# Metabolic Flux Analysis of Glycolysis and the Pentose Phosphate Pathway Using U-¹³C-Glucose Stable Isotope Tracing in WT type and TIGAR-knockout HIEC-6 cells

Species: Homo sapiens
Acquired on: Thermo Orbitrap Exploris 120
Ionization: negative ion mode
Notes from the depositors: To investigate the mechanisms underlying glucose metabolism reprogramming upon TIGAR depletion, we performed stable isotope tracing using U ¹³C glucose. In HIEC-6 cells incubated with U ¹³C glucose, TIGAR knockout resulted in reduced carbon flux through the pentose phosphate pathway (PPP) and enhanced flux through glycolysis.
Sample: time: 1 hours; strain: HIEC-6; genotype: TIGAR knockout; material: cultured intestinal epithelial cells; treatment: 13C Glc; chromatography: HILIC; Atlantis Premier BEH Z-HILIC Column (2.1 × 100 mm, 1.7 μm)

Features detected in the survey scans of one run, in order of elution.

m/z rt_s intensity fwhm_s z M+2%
551.0039 246 1.7e6 2 - -
1043.5515 246 1.2e6 3 - -
740.0028 246 8.9e5 5 - -
96.7570 246 6.2e5 4 - -
305.0341 247 1.9e6 3 - -
387.0423 247 1.8e6 3 - -
633.0684 247 1.6e6 2 - -
937.0021 247 5.8e5 2 - -
1014.0294 247 1.6e6 8 2 -
607.1253 247 6.4e5 1 - -
141.0259 247 6.3e5 7 - -
97.6723 247 1.8e6 6 - -
480.0008 247 1.1e6 3 - -
1020.0838 247 8.2e5 5 - -
657.9996 247 7.1e5 2 - -
76.2560 247 6.7e5 4 - -
234.9895 247 4.8e5 3 - -
387.0030 248 7.9e5 3 - -
283.0603 248 5.6e5 2 - -
114.9492 248 6.5e5 8 - -
469.0064 248 1.6e6 4 - -
938.0808 248 1.4e6 5 - -
447.0666 248 1.4e6 3 - -
633.0678 248 1.2e6 1 - -
124.0016 248 7.6e5 3 - -
469.0510 249 1.3e6 6 - -
143.0234 249 4.6e5 3 - -
223.0273 249 1.1e6 6 - -
446.9817 249 6.2e5 3 - -
981.0344 249 4.4e5 2 - -
82.0035 249 4.4e5 3 - -
551.0603 249 1.6e6 6 - -
492.9903 250 1.3e6 17 - -
607.1086 250 6.5e5 6 - -
973.0278 250 1.4e6 14 - -
427.0186 250 8.8e5 15 - -
387.0095 250 1.6e6 5 - -
76.2561 250 7.3e5 3 - -
209.0044 250 5.0e5 2 - -
633.0696 250 1.3e6 4 - -
